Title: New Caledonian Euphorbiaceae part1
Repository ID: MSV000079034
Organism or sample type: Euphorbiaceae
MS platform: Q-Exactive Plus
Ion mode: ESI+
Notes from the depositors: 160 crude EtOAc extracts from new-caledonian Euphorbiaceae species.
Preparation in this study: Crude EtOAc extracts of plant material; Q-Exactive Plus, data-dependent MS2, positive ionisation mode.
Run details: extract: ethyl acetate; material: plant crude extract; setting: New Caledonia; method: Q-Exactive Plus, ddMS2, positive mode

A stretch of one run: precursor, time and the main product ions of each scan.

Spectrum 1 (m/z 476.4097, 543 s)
      m/z     Abund
-------------------
  57.0705        29
  71.0861        22
  81.0703        12
  83.0861        16
  85.1015        10
  95.0857        12
  97.1015        10
 151.0751        26
 165.0912        11
 167.0701       100
 179.0705        10
 193.0856        15
 203.1067        12
 207.1013        15

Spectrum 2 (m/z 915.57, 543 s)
      m/z     Abund
-------------------
 485.2332        24
 503.2439        29
 515.2441        34
 531.2393       100
 532.2419        22
 549.2495        27
 559.2341        59
 575.2656        39
 576.2688        76
 577.2709        26
 591.2595        33
 635.2846        25
 636.2888        45
 637.2823        22

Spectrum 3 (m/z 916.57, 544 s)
      m/z     Abund
-------------------
 485.2339        32
 503.2449        32
 515.2447        40
 516.2485        19
 531.2400       100
 532.2432        57
 549.2505        26
 559.2348        55
 560.2380        34
 576.2696        21
 577.2726        28
 591.2607        31
 592.2644        22
 637.2828        19

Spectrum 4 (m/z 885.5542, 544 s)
      m/z     Abund
-------------------
 475.2123         4
 519.2411         4
 547.2344       100
 548.2376        22
 579.2606         4
 607.2553        20
 608.2581         5

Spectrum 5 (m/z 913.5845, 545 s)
      m/z     Abund
-------------------
 533.2559        11
 561.2496        22
 562.2525         6
 575.2653       100
 576.2687        21
 591.2603         9
 592.2669         6
 593.2753        12
 603.2607         6
 619.2552        23
 620.2582         6
 634.2781        11
 635.2859        45
 636.2892        10

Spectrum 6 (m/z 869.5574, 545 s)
      m/z     Abund
-------------------
  69.0704         4
 459.2180        15
 460.2242         8
 461.2311         4
 515.2460         4
 519.2403         4
 531.2399        12
 532.2448         7
 533.2548       100
 534.2575        20
 591.2606        18
 592.2676        32
 593.2756        65
 594.2787        14

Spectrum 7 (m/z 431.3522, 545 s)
      m/z     Abund
-------------------
  57.0706        30
  69.0706        13
  71.0862        25
  83.0861        10
  85.1017        15
  95.0859        10
 151.0754        35
 165.0547        19
 165.0911        21
 167.0703       100
 179.0705         9
 189.0911        11
 193.0861        14
 207.1017        15

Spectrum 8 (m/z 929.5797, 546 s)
      m/z     Abund
-------------------
 515.2471         8
 517.2244         8
 531.2413        15
 559.2341        14
 560.2394         8
 573.2502        12
 591.2610       100
 592.2651        27
 601.2440         8
 609.2692         8
 619.2552        10
 650.2736        13
 651.2819        67
 652.2856        16

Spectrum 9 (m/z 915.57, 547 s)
      m/z     Abund
-------------------
 485.2341        28
 503.2450        27
 515.2452        36
 531.2402       100
 532.2432        22
 549.2505        21
 559.2349        54
 560.2379        13
 575.2664        20
 576.2694        35
 577.2712        15
 591.2606        31
 636.2872        19
 637.2791        12

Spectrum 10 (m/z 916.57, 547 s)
      m/z     Abund
-------------------
 485.2341        31
 503.2454        24
 504.2498        14
 515.2448        36
 516.2479        18
 531.2397       100
 532.2426        55
 549.2509        23
 550.2542        14
 559.2344        47
 560.2376        31
 577.2714        15
 591.2609        27
 592.2643        18

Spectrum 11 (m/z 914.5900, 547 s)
      m/z     Abund
-------------------
 503.2449        25
 515.2449        27
 531.2391        76
 549.2498        20
 559.2339        47
 561.2496        32
 562.2532        18
 575.2654       100
 576.2689        59
 591.2603        33
 619.2549        31
 620.2590        19
 635.2856        38
 636.2892        27

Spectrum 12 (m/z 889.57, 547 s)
      m/z     Abund
-------------------
 475.2122        32
 476.2166        58
 477.2219        25
 531.2397        34
 532.2430        65
 533.2470        20
 548.2374         7
 549.2486        59
 550.2528       100
 551.2557        29
 592.2637        10
 609.2683        20
 610.2731        33
 611.2771        12

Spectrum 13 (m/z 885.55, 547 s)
      m/z     Abund
-------------------
 475.2115         5
 519.2395         4
 547.2339       100
 548.2372        22
 579.2596         3
 607.2548        19
 608.2583         5

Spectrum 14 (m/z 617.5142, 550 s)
      m/z     Abund
-------------------
  57.0706        26
  67.0548        57
  69.0705        49
  81.0704        97
  83.0861        52
  93.0703        56
  95.0859       100
  97.1016        34
 105.0701        30
 107.0858        43
 109.1015        56
 121.1013        60
 135.1168        45
 149.1327        36

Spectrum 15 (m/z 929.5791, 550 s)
      m/z     Abund
-------------------
 515.2460         8
 517.2215         8
 558.2266        10
 559.2338        34
 560.2409        23
 563.2698        14
 577.2438        15
 587.2286        14
 591.2604       100
 592.2653        25
 619.2557        25
 650.2736        13
 651.2812        56
 652.2842        13

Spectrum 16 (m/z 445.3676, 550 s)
      m/z     Abund
-------------------
  57.0706        77
  69.0705        76
  71.0861        48
  81.0703        36
  83.0860        60
  95.0861        31
  97.1016        37
 109.1014        26
 139.0754        48
 151.0754        71
 165.0910       100
 177.0904        26
 197.0443        44
 203.1067        33

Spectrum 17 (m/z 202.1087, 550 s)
      m/z     Abund
-------------------
  68.0501         3
  79.0296         4
  93.0452         6
 120.0558        15
 121.0639         4
 134.0714         3
 161.0821       100
 162.0857         6
 179.0930         5
 202.1089        12

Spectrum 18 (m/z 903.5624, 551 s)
      m/z     Abund
-------------------
 475.2109        15
 494.2701        18
 503.2520        33
 504.2559        18
 507.2396        16
 521.2564        25
 535.2339        52
 536.2379        31
 537.2478        15
 547.2300        29
 565.2434        43
 566.2476        22
 581.2761       100
 582.2794        58

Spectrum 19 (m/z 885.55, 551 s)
      m/z     Abund
-------------------
 475.2123        18
 519.2398         5
 547.2343       100
 548.2379        24
 579.2601         4
 606.2474         3
 607.2554        21
 608.2588         5

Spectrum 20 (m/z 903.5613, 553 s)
      m/z     Abund
-------------------
 494.2694        15
 503.2477        31
 507.2393        12
 521.2562        22
 535.2343        17
 545.2197        10
 546.2224        20
 547.2288        12
 565.2451        38
 566.2497        10
 574.2170        12
 580.2697        10
 581.2766       100
 582.2795        20

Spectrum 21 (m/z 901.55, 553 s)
      m/z     Abund
-------------------
 499.2129        20
 501.2307        16
 517.2239        17
 527.2087        15
 529.2240        21
 535.2354        12
 545.2190       100
 546.2218        22
 563.2281        12
 573.2137        57
 574.2172        13
 591.2250        10
 605.2399        20
 623.2497        12

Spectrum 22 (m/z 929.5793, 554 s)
      m/z     Abund
-------------------
 517.2255        10
 531.2392        15
 559.2343        44
 560.2396        16
 577.2449        35
 578.2491         9
 587.2282         7
 591.2604       100
 592.2637        28
 619.2556        22
 620.2576         7
 650.2742        16
 651.2819        64
 652.2844        14

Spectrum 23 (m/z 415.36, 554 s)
      m/z     Abund
-------------------
  57.0707        10
  69.0704         4
  71.0861         8
  85.1015         5
  95.0860         4
 135.0806         4
 149.0959         7
 150.0676        29
 151.0754       100
 152.0806         5
 163.0753         6
 177.0909        19
 191.1066        26
 205.1224         7

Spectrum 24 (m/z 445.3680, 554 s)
      m/z     Abund
-------------------
  57.0705        65
  63.9700        53
  69.0705        88
  71.0860        59
  81.0704        63
  83.0859        76
  85.1015        32
  95.0858        57
  97.1014        49
 107.0858        36
 109.1014        35
 139.0752       100
 151.0751        37
 165.0906        69

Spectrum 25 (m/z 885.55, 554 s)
      m/z     Abund
-------------------
 446.2466         4
 475.2104        12
 501.2278         5
 502.2369         7
 503.2452         4
 519.2404         4
 534.2264         3
 547.2339       100
 548.2392        35
 549.2634         6
 606.2474         8
 607.2550        40
 608.2579         9

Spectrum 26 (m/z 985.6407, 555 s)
      m/z     Abund
-------------------
  83.0860        20
 519.2397        14
 547.2327         9
 573.2884         7
 579.2614        14
 605.2371         5
 606.2421         8
 607.2527         7
 647.3226        63
 648.3256        14
 663.2792         7
 706.3351        26
 707.3433       100
 708.3470        23

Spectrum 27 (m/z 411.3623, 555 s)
      m/z     Abund
-------------------
  57.0706         7
  69.0705         9
  71.0861         7
  81.0704        71
  85.1018         7
  93.0703         6
  95.0859        14
 107.0495        15
 107.0859         7
 109.1015         7
 135.1167         7
 157.1011        12
 163.1480         6
 411.3623       100

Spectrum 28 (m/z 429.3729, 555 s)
      m/z     Abund
-------------------
  57.0706        20
  71.0861        15
  85.1016         9
  95.0860         8
 149.0961        10
 163.1118        17
 164.0833         6
 165.0911       100
 166.0945         7
 175.1119         7
 177.0912        13
 191.1066        15
 205.1223        14
 219.1385         6

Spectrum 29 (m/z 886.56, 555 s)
      m/z     Abund
-------------------
 475.2119        38
 476.2162         9
 501.2281         6
 502.2369        12
 503.2441         9
 531.2396        28
 547.2343       100
 548.2387        75
 549.2491        62
 591.2595         5
 606.2479         8
 607.2548        42
 608.2592        30
 609.2699        22

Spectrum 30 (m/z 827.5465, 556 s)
      m/z     Abund
-------------------
  63.9781         3
  69.0705         4
 461.1958         6
 475.2111        13
 476.2172         7
 493.2592         6
 503.2442         5
 521.2548        46
 522.2565         9
 548.2415        33
 549.2496       100
 550.2530        20

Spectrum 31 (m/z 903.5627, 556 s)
      m/z     Abund
-------------------
 494.2684        14
 503.2448        33
 504.2496         8
 507.2388        12
 521.2557        22
 537.2489         6
 538.2572         6
 546.2217         6
 565.2446        33
 566.2473         8
 580.2683         8
 581.2762       100
 582.2793        20
 625.2654         7

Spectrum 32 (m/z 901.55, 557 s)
      m/z     Abund
-------------------
 499.2138        19
 501.2315        15
 503.2491        10
 517.2241        17
 527.2087        14
 529.2242        23
 535.2368        11
 545.2188       100
 546.2220        23
 563.2258        14
 573.2139        56
 574.2158        14
 605.2398        21
 623.2490        14

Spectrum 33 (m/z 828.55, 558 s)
      m/z     Abund
-------------------
  64.0306         4
  69.0705         4
 461.1887         4
 475.2106        12
 476.2158        10
 493.2602         6
 503.2450         7
 504.2458         4
 521.2548        45
 522.2579        27
 548.2416        27
 549.2489       100
 550.2529        52
 551.2570         6

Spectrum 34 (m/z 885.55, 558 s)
      m/z     Abund
-------------------
 446.2471         4
 475.2079         9
 501.2273         6
 502.2349        10
 503.2434         8
 534.2253         4
 547.2339       100
 548.2393        45
 549.2487         6
 606.2473        11
 607.2548        49
 608.2577        11

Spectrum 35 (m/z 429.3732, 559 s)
      m/z     Abund
-------------------
  57.0706        19
  71.0861        16
  81.0704         7
  85.1016         9
  95.0858         8
 149.0958        13
 163.1117        16
 164.0834        10
 165.0909       100
 166.0943         9
 177.0909        11
 191.1065        13
 205.1220        15
 219.1377         6

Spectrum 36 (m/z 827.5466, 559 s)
      m/z     Abund
-------------------
  69.0697         4
 461.1949         6
 475.2115        13
 476.2170         7
 493.2606         6
 503.2444         7
 520.2495         3
 521.2546        47
 522.2581        10
 547.2308         3
 548.2418        33
 549.2492       100
 550.2523        19

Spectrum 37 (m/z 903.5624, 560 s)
      m/z     Abund
-------------------
 465.2280        16
 493.2628        19
 494.2679        17
 503.2445        88
 504.2486        24
 521.2559        56
 537.2501        88
 538.2571       100
 547.2325        26
 565.2440        81
 566.2479        24
 581.2764        80
 582.2786        19
 607.2546        20

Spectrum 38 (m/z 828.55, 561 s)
      m/z     Abund
-------------------
  69.0705         4
 461.1906         4
 475.2101        11
 476.2149         7
 493.2606         7
 503.2431         6
 521.2546        44
 522.2575        23
 548.2419        28
 549.2493       100
 550.2532        56
 551.2583         7

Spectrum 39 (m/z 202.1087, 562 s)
      m/z     Abund
-------------------
  79.0294         5
  93.0449         4
 120.0557        18
 121.0635         3
 134.0710         4
 161.0820       100
 162.0866         5
 179.0922         6
 202.1087        13

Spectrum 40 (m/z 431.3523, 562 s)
      m/z     Abund
-------------------
  57.0706        35
  63.9350        14
  69.0706        21
  71.0862        29
  81.0705        11
  83.0861        16
  85.1017        17
  95.0861        13
 151.0755        29
 165.0548        12
 165.0912        33
 167.0703       100
 193.0861        13
 207.1013        12

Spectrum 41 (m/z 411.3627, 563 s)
      m/z     Abund
-------------------
  57.0706         6
  69.0704        10
  71.0862         9
  81.0704        70
  93.0702         8
  95.0860        20
 107.0496        10
 107.0859         8
 109.1013        12
 123.1170         7
 135.1170        10
 157.1012        12
 163.1484         7
 411.3625       100

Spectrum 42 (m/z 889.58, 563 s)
      m/z     Abund
-------------------
 486.2411        21
 503.2437        23
 504.2480        39
 516.2479        32
 531.2399        55
 532.2428       100
 533.2462        35
 549.2487        24
 550.2529        36
 559.2339        32
 560.2377        51
 591.2587        23
 592.2646        46
 610.2739        21

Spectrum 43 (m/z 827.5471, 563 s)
      m/z     Abund
-------------------
  69.0705         5
  81.0703         4
  95.0860         3
 107.0858         3
 461.1965         5
 475.2127        12
 476.2167         5
 493.2599         5
 503.2455         8
 521.2548        44
 522.2569        10
 548.2421        34
 549.2498       100
 550.2528        19

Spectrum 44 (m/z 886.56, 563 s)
      m/z     Abund
-------------------
 475.2107        14
 485.2340        22
 503.2446        42
 515.2444        28
 521.2598        15
 531.2394       100
 547.2338        36
 548.2401        30
 549.2493        39
 559.2344        54
 591.2603        51
 607.2552        19
 608.2600        15
 609.2708        17

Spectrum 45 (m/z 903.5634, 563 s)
      m/z     Abund
-------------------
 465.2273        12
 466.2353        10
 493.2622        15
 503.2438        70
 504.2476        16
 521.2547        41
 537.2495        76
 538.2565       100
 539.2600        17
 547.2330        22
 565.2438        71
 566.2470        17
 581.2761        11
 607.2543        14

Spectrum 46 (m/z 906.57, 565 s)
      m/z     Abund
-------------------
 494.2690        16
 503.2427        24
 504.2477        47
 505.2516        38
 522.2573        33
 523.2631        28
 537.2493        22
 538.2548        77
 539.2590       100
 540.2632        60
 548.2382        16
 566.2476        45
 567.2524        57
 568.2582        20

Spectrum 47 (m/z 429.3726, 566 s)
      m/z     Abund
-------------------
  57.0707        14
  71.0862        10
  85.1020         9
  95.0863         7
 149.0961         8
 163.1121        14
 164.0834        12
 165.0912       100
 166.0945         8
 177.0911        11
 191.1072        13
 205.1225        16
 219.1384         7
 311.2943         7

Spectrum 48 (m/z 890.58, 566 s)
      m/z     Abund
-------------------
 486.2393        30
 504.2472        39
 505.2528        29
 516.2479        41
 517.2513        33
 531.2399        35
 532.2429        99
 533.2462       100
 534.2495        26
 550.2520        34
 560.2377        53
 561.2407        51
 592.2634        30
 593.2676        35

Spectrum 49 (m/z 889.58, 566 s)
      m/z     Abund
-------------------
 486.2404        24
 503.2445        21
 504.2488        34
 515.2441        21
 516.2484        34
 531.2404        53
 532.2435       100
 533.2467        33
 549.2490        20
 550.2540        28
 559.2347        27
 560.2383        55
 561.2413        18
 592.2645        33

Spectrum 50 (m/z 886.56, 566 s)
      m/z     Abund
-------------------
 459.2169         7
 475.2115        11
 485.2346        21
 503.2451        40
 515.2454        32
 521.2605        12
 531.2402       100
 541.2241         8
 547.2344        19
 548.2410        13
 549.2505        27
 559.2349        53
 591.2610        36
 609.2713        13

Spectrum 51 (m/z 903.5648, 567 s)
      m/z     Abund
-------------------
 465.2274        11
 466.2349        11
 493.2615        16
 494.2649        10
 503.2441        76
 504.2478        18
 521.2546        41
 537.2498        75
 538.2570       100
 539.2606        19
 547.2338        21
 565.2445        71
 566.2484        18
 607.2559        14

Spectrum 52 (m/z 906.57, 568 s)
      m/z     Abund
-------------------
 503.2442        24
 504.2482        52
 505.2516        43
 521.2547        14
 522.2584        27
 523.2624        27
 537.2507        16
 538.2552        65
 539.2592       100
 540.2638        63
 548.2383        16
 549.2419        16
 566.2484        42
 567.2514        48

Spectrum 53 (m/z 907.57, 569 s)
      m/z     Abund
-------------------
 504.2480        41
 505.2511        52
 506.2546        32
 522.2588        25
 523.2623        29
 524.2650        20
 538.2552        42
 539.2589        95
 540.2626       100
 541.2664        50
 549.2402        17
 566.2481        30
 567.2510        51
 568.2539        40

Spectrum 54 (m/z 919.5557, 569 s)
      m/z     Abund
-------------------
 475.2111        31
 476.2159        44
 503.2499        48
 519.2416        81
 520.2461        32
 535.2344        65
 536.2401       100
 537.2492        69
 547.2339        49
 552.2735        53
 553.2463        56
 563.2283        31
 607.2561        35
 641.2606        30

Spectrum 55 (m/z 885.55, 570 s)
      m/z     Abund
-------------------
 475.2092        11
 491.2047         9
 501.2290        19
 502.2375         8
 503.2444        74
 519.2401         6
 521.2611        10
 531.2399         7
 534.2264        11
 547.2344       100
 548.2406        15
 549.2502        16
 579.2607        29
 607.2554        32

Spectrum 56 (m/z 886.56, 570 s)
      m/z     Abund
-------------------
 475.2103        12
 485.2338        22
 503.2444        46
 515.2445        31
 521.2598        12
 531.2393       100
 541.2234         8
 547.2338        26
 548.2399        15
 549.2497        28
 559.2339        54
 591.2603        35
 607.2550         9
 609.2704        13

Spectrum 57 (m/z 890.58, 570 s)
      m/z     Abund
-------------------
 486.2383        26
 504.2476        39
 505.2515        29
 516.2473        39
 517.2512        30
 531.2393        37
 532.2428       100
 533.2457        96
 550.2521        33
 551.2570        28
 560.2375        52
 561.2405        53
 592.2635        31
 593.2667        31

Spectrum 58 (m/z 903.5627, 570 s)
      m/z     Abund
-------------------
 465.2292        14
 466.2369        10
 493.2634        15
 503.2454        80
 504.2488        20
 521.2559        45
 537.2510        70
 538.2582       100
 539.2619        17
 547.2355        23
 565.2460        74
 566.2488        18
 581.2771        12
 607.2560        15

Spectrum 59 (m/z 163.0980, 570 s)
      m/z     Abund
-------------------
  54.0347        96
  80.0375         8
  81.0454        59
  82.0532         3
  95.0610        12
  97.0766         6
 107.0860         4
 121.0643         8
 121.0764         4
 122.0717       100
 123.0804         4
 136.0872        60
 140.0817         6
 163.0981        85

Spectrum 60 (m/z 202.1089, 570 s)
      m/z     Abund
-------------------
  68.0503         4
  79.0297         4
  93.0454         7
 119.0608         4
 120.0561        19
 121.0639         4
 134.0717         3
 161.0824       100
 162.0863         4
 179.0932         6
 202.1095        13

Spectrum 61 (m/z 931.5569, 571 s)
      m/z     Abund
-------------------
 475.2087        11
 501.2305        21
 503.2468        49
 504.2496        11
 519.2419        15
 520.2457        11
 531.2405        21
 537.2521        15
 547.2349       100
 548.2393        29
 575.2296        31
 579.2622        15
 607.2562        38
 635.2496        20

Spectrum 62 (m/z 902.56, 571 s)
      m/z     Abund
-------------------
 465.2292        13
 466.2374         9
 477.2710         7
 493.2627        15
 503.2453       100
 504.2498         9
 521.2561        47
 537.2509        72
 538.2585        87
 547.2347        22
 565.2455        85
 581.2769        11
 607.2560        13
 625.2665         9

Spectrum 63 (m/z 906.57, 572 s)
      m/z     Abund
-------------------
 503.2447        23
 504.2486        54
 505.2516        44
 522.2590        29
 523.2625        26
 537.2507        17
 538.2557        68
 539.2597       100
 540.2640        64
 548.2384        16
 549.2416        17
 565.2447        15
 566.2488        45
 567.2517        48

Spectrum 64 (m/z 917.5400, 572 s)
      m/z     Abund
-------------------
 463.2109        11
 475.2137        65
 476.2178        12
 489.2325        10
 491.2422         9
 517.2253        22
 519.2350        12
 534.2283        16
 535.2350        80
 536.2393        17
 537.2446        10
 551.2679       100
 552.2764        43
 639.2446        12

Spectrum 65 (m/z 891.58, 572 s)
      m/z     Abund
-------------------
 486.2384        25
 504.2469        28
 505.2518        32
 516.2474        28
 517.2510        37
 532.2435        68
 533.2466       100
 534.2495        69
 551.2563        31
 560.2378        30
 561.2412        50
 562.2438        38
 593.2673        30
 594.2699        29

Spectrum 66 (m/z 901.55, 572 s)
      m/z     Abund
-------------------
 491.2018         9
 492.2122         7
 501.2314         8
 503.2465       100
 517.2250         6
 519.2412        11
 521.2578        29
 529.2250         8
 535.2392         5
 536.2440        10
 537.2528        18
 563.2298         8
 564.2365         5
 565.2461        58

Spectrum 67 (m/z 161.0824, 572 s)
      m/z     Abund
-------------------
  68.0503        14
  79.0298        20
  80.0375        15
  93.0454        21
  95.0610         6
  96.0450         7
 107.0609         5
 119.0610         8
 120.0561        61
 121.0640        54
 133.0637         6
 134.0719        17
 138.0665         7
 161.0826       100

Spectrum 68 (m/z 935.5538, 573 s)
      m/z     Abund
-------------------
 491.2030        37
 492.2143        26
 493.2229        29
 501.2315        27
 503.2501        42
 519.2429        48
 535.2422        18
 537.2187        24
 551.2307        31
 564.2371        20
 565.2468       100
 566.2497        21
 595.2588        19
 623.2521        35

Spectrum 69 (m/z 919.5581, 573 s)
      m/z     Abund
-------------------
 267.1494        47
 268.1568        45
 503.2502        65
 519.2449        53
 535.2360        63
 536.2418        73
 547.2365       100
 552.2733        52
 563.2305        57
 579.2627        44
 607.2569        72
 613.2681        77
 623.2505        43
 641.2618        77

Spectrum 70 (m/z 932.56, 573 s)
      m/z     Abund
-------------------
 501.2307        21
 502.2407        18
 503.2483        52
 504.2516        25
 519.2425        18
 531.2409        19
 537.2526        18
 547.2355       100
 548.2395        61
 575.2304        29
 576.2343        20
 607.2567        37
 608.2610        20
 635.2509        18

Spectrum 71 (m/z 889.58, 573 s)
      m/z     Abund
-------------------
 486.2402        25
 503.2446        23
 504.2489        36
 515.2449        23
 516.2488        33
 531.2407        59
 532.2438       100
 533.2468        31
 549.2491        21
 550.2542        27
 559.2354        30
 560.2385        55
 561.2416        20
 592.2649        34

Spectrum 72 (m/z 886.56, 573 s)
      m/z     Abund
-------------------
 475.2110        12
 485.2350        22
 503.2454        47
 515.2457        32
 521.2612        13
 531.2405       100
 541.2245         9
 547.2348        25
 548.2415        14
 549.2509        28
 559.2353        52
 591.2615        34
 607.2565         9
 609.2717        12

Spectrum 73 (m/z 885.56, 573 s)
      m/z     Abund
-------------------
 475.2105        12
 491.2057         9
 501.2299        20
 502.2385         8
 503.2455        74
 519.2407         6
 521.2617        10
 531.2404         6
 534.2274        11
 547.2354       100
 548.2418        14
 549.2510        17
 579.2616        29
 607.2564        34

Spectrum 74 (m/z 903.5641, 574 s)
      m/z     Abund
-------------------
 465.2287        13
 493.2631        16
 503.2457        83
 504.2505        23
 521.2559        43
 537.2515        71
 538.2584       100
 539.2623        19
 547.2358        25
 565.2457        72
 566.2495        20
 581.2767        10
 607.2561        12
 625.2674        10

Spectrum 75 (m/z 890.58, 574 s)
      m/z     Abund
-------------------
 486.2391        31
 504.2488        39
 505.2527        30
 516.2482        36
 517.2524        33
 531.2407        35
 532.2437       100
 533.2468        97
 550.2530        30
 551.2574        28
 560.2388        52
 561.2415        57
 592.2648        31
 593.2679        29

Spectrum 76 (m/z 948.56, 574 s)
      m/z     Abund
-------------------
 253.1341        49
 517.2260        54
 519.2434        76
 535.2388        61
 536.2445       100
 537.2497        71
 547.2374        50
 553.2518        50
 554.2548        57
 563.2316        73
 597.2363        82
 598.2390        63
 613.2676        49
 641.2615        54

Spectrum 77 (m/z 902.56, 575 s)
      m/z     Abund
-------------------
 465.2298        12
 491.2032        11
 492.2084         9
 493.2653        16
 503.2462       100
 504.2524        10
 519.2409        12
 521.2570        47
 537.2518        76
 538.2591        88
 547.2355        25
 565.2462        93
 581.2778        11
 607.2571        13

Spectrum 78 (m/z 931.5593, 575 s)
      m/z     Abund
-------------------
 501.2306        23
 503.2475        46
 519.2419        13
 529.2266        11
 531.2412        20
 537.2532        16
 538.2581        12
 547.2359       100
 548.2404        26
 565.2482        12
 575.2311        30
 579.2633        12
 607.2571        40
 635.2514        19

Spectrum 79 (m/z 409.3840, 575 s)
      m/z     Abund
-------------------
  69.0707        14
  81.0706        62
  95.0862       100
 107.0860        19
 109.1017        41
 121.1016        25
 123.1172        29
 135.1171        27
 137.1328        83
 147.1172        11
 149.1329        20
 161.1330        11
 163.1482        12
 175.1486        11

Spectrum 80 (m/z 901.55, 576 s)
      m/z     Abund
-------------------
 491.2031        36
 499.2150        20
 501.2336        26
 503.2497        97
 517.2256        32
 519.2405        44
 521.2635        22
 529.2247        36
 535.2394        23
 536.2439        18
 537.2552        26
 563.2303        32
 564.2367        21
 565.2463       100

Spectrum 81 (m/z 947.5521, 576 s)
      m/z     Abund
-------------------
 517.2263        55
 519.2399        63
 535.2372        51
 536.2449        89
 537.2534        48
 547.2382        44
 553.2462        44
 563.2311        72
 595.2567        41
 597.2359       100
 598.2379        39
 613.2648        38
 623.2532        57
 641.2623        66

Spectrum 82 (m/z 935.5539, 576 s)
      m/z     Abund
-------------------
 491.2036        50
 492.2149        27
 493.2255        30
 501.2318        25
 503.2415        25
 519.2428        66
 537.2074        23
 551.2295        31
 563.2294        24
 564.2381        27
 565.2470       100
 566.2510        22
 595.2604        23
 623.2531        44

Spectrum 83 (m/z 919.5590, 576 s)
      m/z     Abund
-------------------
 267.1494        51
 268.1566        47
 269.1654        41
 503.2494        57
 519.2456        38
 535.2379        49
 536.2427        55
 547.2357       100
 552.2755        46
 563.2313        58
 598.2427        37
 607.2576        64
 613.2682        84
 641.2628        84

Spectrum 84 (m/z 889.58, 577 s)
      m/z     Abund
-------------------
 485.2340        18
 486.2405        25
 503.2450        21
 504.2489        33
 515.2451        21
 516.2488        32
 531.2407        57
 532.2437       100
 533.2471        31
 549.2488        17
 550.2542        28
 559.2349        26
 560.2382        54
 592.2646        32

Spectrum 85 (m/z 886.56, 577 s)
      m/z     Abund
-------------------
 459.2177         7
 475.2114        10
 485.2348        23
 503.2455        35
 515.2455        32
 521.2607        11
 531.2405       100
 541.2245         9
 547.2348        10
 548.2419         9
 549.2510        24
 559.2352        53
 591.2615        34
 609.2718        13

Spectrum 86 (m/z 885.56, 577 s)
      m/z     Abund
-------------------
 475.2096        10
 491.2039         8
 501.2296        17
 502.2377         9
 503.2453        71
 521.2621         9
 531.2404        12
 534.2268        10
 547.2354       100
 548.2412        19
 549.2510        14
 579.2617        26
 606.2491         8
 607.2563        34

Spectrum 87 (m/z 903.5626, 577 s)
      m/z     Abund
-------------------
 465.2287        14
 466.2357        10
 493.2642        15
 503.2448        70
 504.2490        17
 521.2555        41
 537.2503        73
 538.2573       100
 539.2610        18
 547.2344        24
 565.2449        77
 566.2484        21
 607.2544        15
 625.2657        10

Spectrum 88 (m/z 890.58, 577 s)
      m/z     Abund
-------------------
 486.2382        27
 504.2476        36
 505.2514        31
 516.2473        39
 517.2510        31
 531.2397        37
 532.2427        98
 533.2457       100
 550.2527        30
 551.2565        30
 560.2374        51
 561.2406        56
 592.2632        30
 593.2665        35

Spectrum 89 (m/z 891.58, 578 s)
      m/z     Abund
-------------------
 504.2469        23
 505.2515        33
 516.2466        29
 517.2515        33
 518.2546        22
 532.2433        68
 533.2461       100
 534.2491        65
 551.2567        29
 560.2375        31
 561.2410        53
 562.2437        39
 593.2681        29
 594.2702        31

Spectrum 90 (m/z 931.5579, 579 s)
      m/z     Abund
-------------------
 475.2078        11
 501.2305        23
 503.2487        31
 519.2413        17
 531.2410        25
 537.2515        16
 547.2351       100
 548.2401        23
 557.2187        15
 565.2466        18
 575.2294        46
 603.2262        11
 607.2563        41
 635.2499        27

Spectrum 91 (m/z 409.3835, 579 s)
      m/z     Abund
-------------------
  69.0706        19
  81.0705        70
  95.0861       100
 107.0859        19
 109.1016        49
 121.1015        24
 123.1171        31
 133.1016        14
 135.1171        28
 137.1327        85
 147.1169        13
 149.1328        23
 161.1326        14
 163.1484        13
